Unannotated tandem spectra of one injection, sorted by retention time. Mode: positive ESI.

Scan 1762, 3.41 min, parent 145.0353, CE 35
TALL (> 30 %): 122.019, 121.966 | MEDIUM (5–30 %): 62.930 | SHORT (≤ 5 %): 103.956, 84.960

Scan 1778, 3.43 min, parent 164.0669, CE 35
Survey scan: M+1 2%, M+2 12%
TALL (> 30 %): 118.035, 100.025 | MEDIUM (5–30 %): 139.981, 116.967, 105.034, 82.014 | SHORT (≤ 5 %): 164.071, 139.987, 123.041, 122.019

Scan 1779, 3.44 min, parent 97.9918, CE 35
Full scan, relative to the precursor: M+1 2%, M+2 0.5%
TALL (> 30 %): 56.966 | SHORT (≤ 5 %): 87.005

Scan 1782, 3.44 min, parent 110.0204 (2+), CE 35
TALL (> 30 %): 105.004, 100.025, 87.005, 86.993 | MEDIUM (5–30 %): 123.014, 118.035, 113.964, 96.010, 68.983, 67.055

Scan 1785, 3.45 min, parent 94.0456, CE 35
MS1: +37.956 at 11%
TALL (> 30 %): 71.030 | MEDIUM (5–30 %): 80.035 | SHORT (≤ 5 %): 62.025

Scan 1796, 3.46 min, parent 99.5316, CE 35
TALL (> 30 %): 87.005 | MEDIUM (5–30 %): 97.010, 96.010, 88.005, 77.999, 57.046, 56.966 | SHORT (≤ 5 %): 90.948, 72.938, 71.050

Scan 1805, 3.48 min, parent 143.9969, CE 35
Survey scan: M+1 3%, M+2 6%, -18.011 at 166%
TALL (> 30 %): 120.024 | MEDIUM (5–30 %): 137.998, 119.988, 116.972, 102.013, 101.950, 97.065, 97.008, 84.960 | SHORT (≤ 5 %): 121.027

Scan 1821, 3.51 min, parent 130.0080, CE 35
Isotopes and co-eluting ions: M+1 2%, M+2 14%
TALL (> 30 %): 120.024, 97.008 | MEDIUM (5–30 %): 130.008, 88.953, 78.998 | SHORT (≤ 5 %): 125.003, 55.935

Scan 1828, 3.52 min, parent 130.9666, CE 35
TALL (> 30 %): 97.008 | MEDIUM (5–30 %): 130.966, 125.961, 120.024, 107.951, 89.940, 88.953, 78.998, 71.930

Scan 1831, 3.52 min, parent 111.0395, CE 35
TALL (> 30 %): 105.004, 100.025, 97.010, 88.005, 87.005 | MEDIUM (5–30 %): 96.010, 86.993, 82.014, 77.999, 68.983

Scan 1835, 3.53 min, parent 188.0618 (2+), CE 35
TALL (> 30 %): 250.006, 231.995, 181.951, 163.940, 57.071 | MEDIUM (5–30 %): 255.011, 174.051, 128.951, 123.946, 105.935

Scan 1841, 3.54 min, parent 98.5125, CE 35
TALL (> 30 %): 56.966 | MEDIUM (5–30 %): 87.005 | SHORT (≤ 5 %): 96.010, 77.999

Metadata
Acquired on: Thermo Q Exactive HF hybrid Orbitrap
Sample: run type: pooled QC; material: Phytoplankton
Study: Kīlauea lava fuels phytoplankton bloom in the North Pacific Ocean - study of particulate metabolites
